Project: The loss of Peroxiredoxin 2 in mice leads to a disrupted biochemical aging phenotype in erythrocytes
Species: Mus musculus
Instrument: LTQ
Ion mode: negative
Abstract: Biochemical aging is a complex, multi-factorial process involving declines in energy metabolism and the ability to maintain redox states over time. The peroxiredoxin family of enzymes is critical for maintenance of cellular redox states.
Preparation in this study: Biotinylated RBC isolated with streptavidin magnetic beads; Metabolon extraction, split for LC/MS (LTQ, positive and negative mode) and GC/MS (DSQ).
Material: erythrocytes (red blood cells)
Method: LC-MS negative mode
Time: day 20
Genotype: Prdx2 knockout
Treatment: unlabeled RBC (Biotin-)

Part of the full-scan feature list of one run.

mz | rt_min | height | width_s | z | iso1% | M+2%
802.3 | 6.19 | 1.9e3 | 3 | - | - | -
848.2 | 6.19 | 1.2e4 | 11 | - | - | -
773.6 | 6.19 | 7.8e3 | 7 | - | - | -
507.7 | 6.19 | 6.3e3 | 10 | - | - | -
431.3 | 6.19 | 4.3e3 | 4 | - | - | -
375.2 | 6.19 | 4.3e3 | 4 | - | - | -
565.8 | 6.19 | 4.2e3 | 3 | - | - | -
592.5 | 6.19 | 4.0e3 | 7 | - | - | -
376.4 | 6.19 | 3.2e3 | 3 | - | - | -
675.5 | 6.19 | 2.8e3 | 4 | - | - | -
633.2 | 6.19 | 2.6e3 | 4 | - | - | -
851.4 | 6.19 | 2.5e3 | 3 | - | - | -
548.8 | 6.19 | 2.5e3 | 4 | - | - | -
628.7 | 6.19 | 2.5e3 | 3 | - | - | -
178.3 | 6.20 | 6.1e3 | 7 | - | - | -
691.6 | 6.20 | 5.6e3 | 4 | - | - | -
636.8 | 6.20 | 4.7e3 | 6 | - | - | -
810.5 | 6.20 | 4.5e3 | 9 | - | - | -
537.4 | 6.20 | 4.0e3 | 6 | 1 | 45 | -
443.1 | 6.20 | 3.8e3 | 8 | - | - | -
431.6 | 6.20 | 3.3e3 | 5 | - | - | -
541.9 | 6.20 | 3.2e3 | 4 | - | - | -
596.5 | 6.20 | 2.8e3 | 6 | - | - | -
391.5 | 6.20 | 2.5e3 | 5 | - | - | -
451.6 | 6.20 | 2.5e3 | 7 | - | - | -
571.8 | 6.20 | 2.3e3 | 2 | - | - | -
499.6 | 6.20 | 1.1e3 | 3 | - | - | -
372.6 | 6.21 | 5.5e3 | 5 | - | - | -
674.8 | 6.21 | 4.3e3 | 3 | 1 | 62 | -
844.4 | 6.21 | 3.7e3 | 7 | - | - | -
280.6 | 6.21 | 3.6e3 | 6 | - | - | -
536.0 | 6.21 | 3.5e3 | 5 | - | - | -
908.2 | 6.21 | 3.5e3 | 7 | 1 | 82 | -
878.8 | 6.21 | 3.5e3 | 4 | - | - | -
929.7 | 6.21 | 3.3e3 | 8 | - | - | -
302.4 | 6.21 | 2.3e3 | 5 | - | - | -
612.2 | 6.21 | 2.0e3 | 4 | - | - | -
307.3 | 6.21 | 1.9e3 | 4 | - | - | -
435.3 | 6.21 | 1.8e3 | 4 | - | - | -
315.3 | 6.22 | 5.9e3 | 17 | - | - | -
328.6 | 6.22 | 5.3e3 | 6 | - | - | -
326.5 | 6.22 | 4.1e3 | 8 | - | - | -
369.3 | 6.22 | 3.9e3 | 6 | - | - | -
400.8 | 6.22 | 3.5e3 | 4 | - | - | -
477.6 | 6.22 | 3.4e3 | 4 | - | - | -
370.4 | 6.22 | 3.4e3 | 3 | - | - | -
413.6 | 6.22 | 2.5e3 | 2 | - | - | -
443.6 | 6.22 | 2.4e3 | 8 | - | - | -
816.3 | 6.22 | 1.9e3 | 3 | - | - | -
430.1 | 6.22 | 1.4e3 | 4 | - | - | -
883.9 | 6.22 | 9.2e3 | 6 | - | - | -
841.8 | 6.22 | 6.6e3 | 3 | - | - | -
837.4 | 6.22 | 3.9e3 | 4 | - | - | -
431.0 | 6.22 | 3.8e3 | 6 | - | - | -
738.2 | 6.22 | 3.7e3 | 4 | - | - | -
286.6 | 6.22 | 2.7e3 | 3 | - | - | -
902.0 | 6.22 | 1.8e3 | 4 | - | - | -
533.9 | 6.22 | 1.2e3 | 4 | - | - | -
872.2 | 6.23 | 1.2e4 | 16 | - | - | -
854.1 | 6.23 | 6.2e3 | 3 | - | - | -
420.4 | 6.23 | 5.9e3 | 4 | - | - | -
424.5 | 6.23 | 4.1e3 | 12 | - | - | -
570.0 | 6.23 | 3.0e3 | 5 | - | - | -
767.6 | 6.23 | 2.7e3 | 6 | - | - | -
378.4 | 6.23 | 2.7e3 | 3 | - | - | -
401.3 | 6.23 | 2.6e3 | 4 | - | - | -
591.7 | 6.23 | 2.5e3 | 3 | - | - | -
308.5 | 6.23 | 2.1e3 | 6 | - | - | -
796.8 | 6.23 | 1.4e3 | 3 | - | - | -
329.5 | 6.24 | 7.3e3 | 3 | - | - | -
448.5 | 6.24 | 5.2e3 | 4 | - | - | -
382.7 | 6.24 | 4.6e3 | 4 | - | - | -
324.4 | 6.24 | 2.8e3 | 3 | - | - | -
931.8 | 6.24 | 2.5e3 | 7 | - | - | -
732.6 | 6.24 | 6.5e3 | 3 | 1 | 39 | -
399.5 | 6.24 | 3.7e3 | 6 | - | - | -
438.3 | 6.24 | 3.3e3 | 2 | - | - | -
522.7 | 6.24 | 2.3e3 | 6 | - | - | -
373.4 | 6.25 | 7.6e3 | 2 | - | - | -
399.1 | 6.25 | 7.2e3 | 7 | - | - | -
681.7 | 6.25 | 5.5e3 | 3 | 1 | 49 | -
667.7 | 6.25 | 5.2e3 | 3 | - | - | -
707.6 | 6.25 | 4.6e3 | 5 | - | - | -
652.7 | 6.25 | 4.5e3 | 6 | - | - | -
837.0 | 6.25 | 4.3e3 | 3 | - | - | -
902.7 | 6.25 | 3.7e3 | 3 | - | - | -
704.4 | 6.25 | 3.1e3 | 3 | - | - | -
590.5 | 6.25 | 2.9e3 | 3 | - | - | -
386.7 | 6.25 | 2.8e3 | 6 | - | - | -
635.9 | 6.25 | 2.8e3 | 4 | - | - | -
504.6 | 6.25 | 2.6e3 | 4 | - | - | -
272.4 | 6.25 | 2.5e3 | 6 | - | - | -
512.3 | 6.25 | 2.3e3 | 2 | - | - | -
509.4 | 6.25 | 1.8e3 | 4 | - | - | -
505.8 | 6.26 | 1.0e4 | 7 | - | - | -
870.2 | 6.26 | 8.7e3 | 8 | - | - | -
766.5 | 6.26 | 7.4e3 | 4 | - | - | -
570.6 | 6.26 | 6.1e3 | 3 | 1 | 57 | -
872.9 | 6.26 | 5.7e3 | 4 | - | - | -
463.9 | 6.26 | 4.6e3 | 5 | - | - | -
437.5 | 6.26 | 4.4e3 | 4 | - | - | -
843.0 | 6.26 | 3.6e3 | 6 | - | - | -
609.7 | 6.26 | 3.6e3 | 5 | - | - | -
772.8 | 6.26 | 3.4e3 | 3 | - | - | -
495.2 | 6.26 | 2.5e3 | 3 | - | - | -
335.4 | 6.26 | 2.2e3 | 5 | - | - | -
224.1 | 6.26 | 2.2e3 | 2 | - | - | -
702.4 | 6.26 | 1.8e3 | 3 | - | - | -
543.5 | 6.26 | 1.5e3 | 3 | - | - | -
722.6 | 6.27 | 1.0e4 | 3 | - | - | -
464.6 | 6.27 | 8.6e3 | 2 | - | - | -
659.5 | 6.27 | 6.5e3 | 3 | - | - | -
830.3 | 6.27 | 5.8e3 | 5 | - | - | -
442.6 | 6.27 | 4.9e3 | 5 | - | - | -
242.2 | 6.27 | 4.5e3 | 4 | - | - | -
441.3 | 6.27 | 4.2e3 | 4 | - | - | -
583.6 | 6.27 | 3.9e3 | 6 | - | - | -
930.7 | 6.27 | 3.3e3 | 4 | - | - | -
695.2 | 6.27 | 3.1e3 | 4 | - | - | -
554.6 | 6.27 | 2.8e3 | 6 | - | - | -
584.8 | 6.27 | 2.6e3 | 5 | - | - | -
635.6 | 6.27 | 2.6e3 | 7 | - | - | -
218.3 | 6.27 | 2.4e3 | 14 | - | - | -
493.6 | 6.27 | 2.2e3 | 2 | - | - | -
640.7 | 6.27 | 2.1e3 | 3 | - | - | -
454.7 | 6.27 | 1.9e3 | 2 | - | - | -
871.2 | 6.27 | 8.0e3 | 5 | - | - | -
666.8 | 6.27 | 5.8e3 | 3 | - | - | -
663.7 | 6.27 | 5.4e3 | 3 | - | - | -
693.5 | 6.27 | 4.7e3 | 3 | - | - | -
608.9 | 6.27 | 3.4e3 | 6 | - | - | -
894.1 | 6.27 | 3.1e3 | 4 | 1 | 82 | -
656.7 | 6.27 | 2.8e3 | 2 | - | - | -
310.6 | 6.27 | 2.7e3 | 4 | - | - | -
624.4 | 6.27 | 2.5e3 | 2 | - | - | -
220.1 | 6.27 | 2.3e3 | 4 | - | - | -
323.4 | 6.27 | 1.9e3 | 4 | - | - | -
480.5 | 6.27 | 1.8e3 | 5 | - | - | -
684.0 | 6.27 | 1.6e3 | 2 | - | - | -
425.3 | 6.28 | 1.2e4 | 2 | 1 | 35 | 21
763.7 | 6.28 | 7.7e3 | 3 | - | - | -
282.4 | 6.28 | 5.1e3 | 5 | - | - | -
677.6 | 6.28 | 2.6e3 | 2 | - | - | -
864.0 | 6.28 | 2.0e3 | 2 | - | - | -
644.7 | 6.28 | 1.8e3 | 4 | - | - | -
776.9 | 6.28 | 1.8e3 | 2 | - | - | -
616.6 | 6.28 | 1.5e3 | 2 | - | - | -
849.0 | 6.29 | 3.8e3 | 2 | - | - | -
368.6 | 6.29 | 1.7e3 | 2 | - | - | -
349.4 | 6.29 | 1.3e3 | 3 | - | - | -
242.7 | 6.30 | 1.3e4 | 5 | - | - | -
126.2 | 6.30 | 2.9e3 | 5 | - | - | -
264.6 | 6.31 | 3.8e3 | 5 | - | - | -
387.5 | 6.32 | 2.8e3 | 2 | - | - | -
449.6 | 6.32 | 2.3e3 | 6 | - | - | -
460.0 | 6.32 | 2.2e3 | 3 | - | - | -
384.6 | 6.32 | 1.4e3 | 3 | - | - | -
497.6 | 6.32 | 1.3e3 | 3 | - | - | -
355.3 | 6.32 | 1.3e3 | 4 | - | - | -
572.7 | 6.32 | 1.3e3 | 6 | - | - | -
266.1 | 6.32 | 1.1e3 | 3 | - | - | -
500.6 | 6.32 | 2.8e3 | 4 | - | - | -
456.6 | 6.32 | 2.6e3 | 4 | - | - | -
434.4 | 6.32 | 1.8e3 | 4 | 1 | 41 | -
371.0 | 6.32 | 1.8e3 | 7 | - | - | -
470.1 | 6.32 | 1.4e3 | 3 | - | - | -
383.4 | 6.32 | 1.3e3 | 2 | - | - | -
454.5 | 6.32 | 1.2e3 | 4 | - | - | -
710.5 | 6.32 | 1.2e3 | 3 | - | - | -
432.4 | 6.32 | 1.1e3 | 5 | - | - | -
555.5 | 6.32 | 1.0e3 | 3 | - | - | -
146.1 | 6.33 | 9.9e3 | 27 | - | - | -
334.6 | 6.33 | 7.8e3 | 8 | - | - | -
440.5 | 6.33 | 5.4e3 | 7 | - | - | -
244.1 | 6.33 | 3.6e3 | 15 | - | - | -
524.3 | 6.33 | 3.3e3 | 4 | - | - | -
378.6 | 6.33 | 2.9e3 | 4 | - | - | -
321.5 | 6.33 | 1.5e3 | 9 | - | - | -
458.9 | 6.33 | 1.2e3 | 5 | - | - | -
451.6 | 6.33 | 1.2e3 | 3 | - | - | -
514.6 | 6.33 | 1.2e3 | 4 | - | - | -
539.7 | 6.33 | 1.2e3 | 3 | - | - | -
521.1 | 6.33 | 1.1e3 | 4 | - | - | -
525.6 | 6.33 | 1.1e3 | 3 | - | - | -
250.8 | 6.34 | 1.1e4 | 7 | - | - | -
356.6 | 6.34 | 4.5e3 | 4 | - | - | -
233.1 | 6.34 | 4.4e3 | 7 | - | - | -
338.4 | 6.34 | 3.7e3 | 6 | - | - | -
441.9 | 6.34 | 2.1e3 | 4 | - | - | -
395.8 | 6.34 | 2.1e3 | 3 | - | - | -
367.7 | 6.34 | 2.0e3 | 6 | - | - | -
429.6 | 6.34 | 2.0e3 | 6 | - | - | -
110.3 | 6.34 | 1.9e3 | 8 | - | - | -
264.2 | 6.34 | 1.9e3 | 5 | - | - | -
404.4 | 6.34 | 1.7e3 | 7 | - | - | -
617.5 | 6.34 | 1.7e3 | 3 | - | - | -
436.7 | 6.34 | 1.5e3 | 2 | - | - | -
468.0 | 6.34 | 1.4e3 | 2 | - | - | -
348.9 | 6.34 | 1.4e3 | 3 | - | - | -
483.6 | 6.34 | 1.3e3 | 4 | - | - | -
306.5 | 6.34 | 1.3e3 | 3 | - | - | -
366.7 | 6.34 | 1.2e3 | 3 | - | - | -
602.4 | 6.34 | 1.1e3 | 3 | - | - | -
252.5 | 6.34 | 1.3e4 | 10 | - | - | -
134.3 | 6.34 | 8.6e3 | 6 | - | - | -
502.4 | 6.34 | 3.6e3 | 2 | - | - | -
247.0 | 6.34 | 2.9e3 | 3 | - | - | -
455.0 | 6.34 | 2.3e3 | 4 | - | - | -
287.2 | 6.34 | 2.1e3 | 7 | - | - | -
380.3 | 6.34 | 2.1e3 | 3 | - | - | -
586.6 | 6.34 | 2.1e3 | 3 | - | - | -
462.2 | 6.34 | 1.9e3 | 6 | - | - | -
545.7 | 6.34 | 1.9e3 | 2 | - | - | -
546.5 | 6.34 | 1.5e3 | 5 | - | - | -
450.9 | 6.34 | 1.5e3 | 2 | - | - | -
325.3 | 6.34 | 1.5e3 | 4 | - | - | -
748.7 | 6.34 | 1.2e3 | 3 | - | - | -
824.7 | 6.34 | 1.1e3 | 3 | - | - | -
813.5 | 6.34 | 1.1e3 | 5 | - | - | -
230.0 | 6.35 | 6.4e3 | 8 | - | - | -
286.5 | 6.35 | 4.8e3 | 11 | - | - | -
315.4 | 6.35 | 4.0e3 | 10 | - | - | -
301.2 | 6.35 | 3.6e3 | 11 | - | - | -
478.7 | 6.35 | 2.9e3 | 2 | - | - | -
344.8 | 6.35 | 2.3e3 | 5 | - | - | -
482.7 | 6.35 | 1.9e3 | 5 | - | - | -
585.7 | 6.35 | 1.7e3 | 5 | - | - | -
471.5 | 6.35 | 1.4e3 | 4 | - | - | -
488.8 | 6.35 | 1.4e3 | 3 | - | - | -
509.9 | 6.35 | 1.2e3 | 3 | - | - | -
576.1 | 6.35 | 1.1e3 | 5 | - | - | -
806.0 | 6.35 | 1.1e3 | 4 | - | - | -
414.9 | 6.35 | 1.1e3 | 4 | - | - | -
243.1 | 6.36 | 9.1e3 | 3 | - | - | -
274.0 | 6.36 | 5.2e3 | 5 | - | - | -
484.7 | 6.36 | 2.3e3 | 5 | - | - | -
305.1 | 6.36 | 2.0e3 | 6 | - | - | -
360.7 | 6.36 | 1.8e3 | 3 | - | - | -
420.9 | 6.36 | 1.8e3 | 4 | - | - | -
666.6 | 6.36 | 1.4e3 | 2 | - | - | -
575.5 | 6.36 | 1.4e3 | 2 | - | - | -
263.4 | 6.36 | 1.4e3 | 3 | - | - | -
324.4 | 6.36 | 1.0e3 | 3 | - | - | -
754.1 | 6.36 | 1.0e3 | 4 | - | - | -
258.9 | 6.37 | 1.3e4 | 10 | - | - | -
236.2 | 6.37 | 2.1e3 | 9 | - | - | -
417.1 | 6.37 | 2.1e3 | 3 | - | - | -
433.4 | 6.37 | 2.0e3 | 6 | - | - | -
503.2 | 6.37 | 1.6e3 | 3 | - | - | -
428.8 | 6.37 | 1.6e3 | 12 | - | - | -
672.2 | 6.37 | 1.3e3 | 3 | - | - | -
637.9 | 6.37 | 1.2e3 | 3 | - | - | -
509.3 | 6.37 | 1.2e3 | 4 | - | - | -
388.8 | 6.37 | 1.2e3 | 6 | - | - | -
785.0 | 6.37 | 1.2e3 | 2 | 1 | 51 | -
467.6 | 6.37 | 1.1e3 | 3 | - | - | -
600.7 | 6.37 | 1.1e3 | 2 | - | - | -
384.0 | 6.37 | 1.1e3 | 3 | - | - | -
358.0 | 6.37 | 1.0e3 | 5 | - | - | -
312.5 | 6.37 | 4.3e3 | 8 | - | - | -
222.2 | 6.37 | 2.9e3 | 11 | - | - | -
379.0 | 6.37 | 2.9e3 | 12 | - | - | -
234.1 | 6.37 | 2.3e3 | 7 | - | - | -
526.6 | 6.37 | 1.7e3 | 6 | 1 | 42 | -
341.2 | 6.37 | 1.6e3 | 6 | - | - | -
443.5 | 6.37 | 1.5e3 | 1 | - | - | -
568.6 | 6.37 | 1.4e3 | 4 | - | - | -
606.4 | 6.37 | 1.3e3 | 5 | - | - | -
480.2 | 6.37 | 1.2e3 | 2 | - | - | -
513.5 | 6.37 | 1.1e3 | 6 | - | - | -
737.7 | 6.37 | 1.1e3 | 3 | - | - | -
628.6 | 6.37 | 9.9e2 | 2 | - | - | -
409.6 | 6.38 | 3.1e3 | 5 | - | - | -
400.9 | 6.38 | 2.5e3 | 6 | - | - | -
353.5 | 6.38 | 2.0e3 | 3 | - | - | -
438.8 | 6.38 | 1.9e3 | 5 | - | - | -
535.2 | 6.38 | 1.6e3 | 3 | - | - | -
489.6 | 6.38 | 1.5e3 | 3 | - | - | -
456.9 | 6.38 | 1.4e3 | 1 | - | - | -
291.1 | 6.38 | 1.3e3 | 4 | - | - | -
412.9 | 6.38 | 1.3e3 | 2 | - | - | -
530.5 | 6.38 | 1.2e3 | 6 | - | - | -
251.7 | 6.39 | 4.7e3 | 4 | - | - | -
380.1 | 6.39 | 2.3e3 | 4 | - | - | -
461.3 | 6.39 | 1.8e3 | 1 | - | - | -
424.6 | 6.39 | 1.7e3 | 3 | - | - | -
240.1 | 6.39 | 1.5e3 | 6 | - | - | -
366.3 | 6.39 | 1.3e3 | 6 | - | - | -
307.2 | 6.39 | 1.2e3 | 6 | - | - | -
494.6 | 6.39 | 1.2e3 | 6 | - | - | -
534.4 | 6.39 | 1.1e3 | 3 | - | - | -
692.4 | 6.39 | 1.0e3 | 3 | - | - | -
432.7 | 6.39 | 9.7e2 | 7 | - | - | -
216.3 | 6.40 | 3.8e3 | 2 | - | - | -
266.7 | 6.40 | 3.6e3 | 6 | - | - | -
238.2 | 6.40 | 1.9e3 | 10 | - | - | -
218.4 | 6.40 | 1.6e3 | 6 | - | - | -
288.1 | 6.40 | 1.5e3 | 4 | - | - | -
434.5 | 6.40 | 1.5e3 | 4 | - | - | -
288.9 | 6.40 | 1.5e3 | 5 | - | - | -
634.2 | 6.40 | 1.3e3 | 5 | - | - | -
337.2 | 6.40 | 1.2e3 | 5 | - | - | -
290.1 | 6.40 | 1.2e3 | 6 | - | - | -
357.5 | 6.40 | 1.1e3 | 2 | - | - | -
368.5 | 6.40 | 1.1e3 | 4 | - | - | -
359.9 | 6.40 | 1.0e3 | 3 | - | - | -
361.3 | 6.40 | 9.6e2 | 3 | - | - | -
215.2 | 6.40 | 1.1e4 | 10 | - | - | -
150.2 | 6.40 | 1.1e4 | 17 | - | - | -
300.3 | 6.40 | 5.2e3 | 10 | - | - | -
267.1 | 6.40 | 3.8e3 | 9 | - | - | -
302.5 | 6.40 | 3.1e3 | 9 | - | - | -
363.1 | 6.40 | 2.6e3 | 6 | - | - | -
487.8 | 6.40 | 1.4e3 | 3 | - | - | -
402.6 | 6.40 | 1.4e3 | 3 | - | - | -
502.7 | 6.40 | 1.3e3 | 2 | - | - | -
420.6 | 6.40 | 1.0e3 | 4 | - | - | -
136.2 | 6.41 | 6.2e3 | 15 | - | - | -
417.8 | 6.41 | 3.1e3 | 7 | - | - | -
373.0 | 6.41 | 2.2e3 | 8 | - | - | -
328.8 | 6.41 | 2.1e3 | 3 | - | - | -
430.6 | 6.41 | 1.7e3 | 2 | - | - | -
452.8 | 6.41 | 1.6e3 | 3 | 1 | 39 | -
449.9 | 6.41 | 1.5e3 | 3 | - | - | -
484.4 | 6.41 | 1.3e3 | 3 | - | - | -
358.9 | 6.41 | 1.2e3 | 6 | - | - | -
461.5 | 6.41 | 9.9e2 | 4 | - | - | -
274.8 | 6.42 | 5.2e3 | 7 | - | - | -
262.3 | 6.42 | 1.5e3 | 7 | - | - | -
587.4 | 6.42 | 1.4e3 | 3 | - | - | -
518.7 | 6.42 | 1.4e3 | 1 | - | - | -
308.3 | 6.42 | 1.4e3 | 3 | - | - | -
444.3 | 6.42 | 1.3e3 | 5 | - | - | -
263.2 | 6.42 | 1.3e3 | 5 | - | - | -
399.8 | 6.42 | 1.2e3 | 6 | - | - | -
517.7 | 6.42 | 1.8e3 | 2 | - | - | -
377.6 | 6.42 | 1.7e3 | 2 | - | - | -
462.7 | 6.42 | 1.6e3 | 6 | - | - | -
322.7 | 6.42 | 1.3e3 | 2 | - | - | -
506.8 | 6.42 | 1.3e3 | 5 | - | - | -
479.8 | 6.42 | 1.1e3 | 3 | - | - | -
623.4 | 6.42 | 1.1e3 | 4 | - | - | -
472.6 | 6.42 | 1.1e3 | 8 | - | - | -
282.6 | 6.43 | 4.7e3 | 1 | - | - | -
250.2 | 6.43 | 3.5e3 | 3 | - | - | -
272.7 | 6.43 | 3.2e3 | 7 | - | - | -
460.7 | 6.43 | 1.6e3 | 3 | - | - | -
446.5 | 6.43 | 1.5e3 | 3 | - | - | -
396.9 | 6.43 | 1.4e3 | 3 | - | - | -
447.7 | 6.43 | 1.4e3 | 3 | - | - | -
402.9 | 6.43 | 1.4e3 | 1 | - | - | -
488.2 | 6.43 | 1.3e3 | 4 | - | - | -
280.3 | 6.43 | 1.2e3 | 7 | - | - | -
521.7 | 6.43 | 1.0e3 | 4 | - | - | -
350.8 | 6.44 | 2.0e3 | 6 | - | - | -
272.2 | 6.44 | 1.8e3 | 5 | - | - | -
362.4 | 6.44 | 1.7e3 | 2 | - | - | -
421.8 | 6.44 | 1.6e3 | 5 | - | - | -
525.2 | 6.44 | 1.5e3 | 2 | - | - | -
294.2 | 6.44 | 1.4e3 | 2 | - | - | -
574.6 | 6.44 | 1.2e3 | 5 | - | - | -
434.8 | 6.44 | 1.2e3 | 7 | - | - | -
618.3 | 6.44 | 1.2e3 | 4 | - | - | -
344.9 | 6.44 | 1.0e3 | 4 | - | - | -
243.2 | 6.45 | 7.6e3 | 15 | - | - | -
412.8 | 6.45 | 1.9e3 | 4 | - | - | -
430.5 | 6.45 | 1.6e3 | 3 | 1 | 40 | -
595.7 | 6.45 | 1.4e3 | 3 | - | - | -
466.5 | 6.45 | 1.2e3 | 3 | - | - | -
398.6 | 6.45 | 1.1e3 | 3 | - | - | -
447.1 | 6.45 | 1.0e3 | 3 | - | - | -
502.3 | 6.45 | 1.0e3 | 2 | - | - | -
375.0 | 6.45 | 1.4e3 | 3 | - | - | -
419.7 | 6.45 | 1.3e3 | 3 | - | - | -
471.8 | 6.45 | 1.0e3 | 3 | - | - | -
371.6 | 6.45 | 1.0e3 | 2 | - | - | -
144.3 | 6.46 | 6.4e3 | 4 | - | - | -
156.3 | 6.46 | 3.2e3 | 15 | - | - | -
273.2 | 6.46 | 2.2e3 | 4 | - | - | -
266.4 | 6.46 | 2.0e3 | 3 | - | - | -
471.1 | 6.46 | 1.8e3 | 5 | - | - | -
306.9 | 6.46 | 1.6e3 | 2 | - | - | -
556.5 | 6.46 | 1.1e3 | 3 | - | - | -
381.5 | 6.46 | 9.8e2 | 3 | - | - | -
325.0 | 6.47 | 2.1e3 | 3 | - | - | -
568.4 | 6.47 | 1.3e3 | 3 | - | - | -
665.5 | 6.47 | 1.0e3 | 3 | - | - | -
405.8 | 6.47 | 9.7e2 | 5 | - | - | -
315.8 | 6.47 | 4.0e3 | 3 | - | - | -
357.0 | 6.47 | 1.9e3 | 7 | - | - | -
417.0 | 6.47 | 1.7e3 | 3 | - | - | -
667.7 | 6.47 | 1.5e3 | 3 | - | - | -
533.7 | 6.47 | 1.3e3 | 3 | - | - | -
499.5 | 6.47 | 1.2e3 | 6 | - | - | -
514.2 | 6.47 | 1.2e3 | 5 | - | - | -
433.0 | 6.47 | 1.1e3 | 3 | - | - | -
393.6 | 6.47 | 1.1e3 | 5 | - | - | -
476.6 | 6.47 | 9.9e2 | 7 | - | - | -
350.5 | 6.48 | 2.4e3 | 4 | - | - | -
260.9 | 6.48 | 1.6e3 | 3 | - | - | -
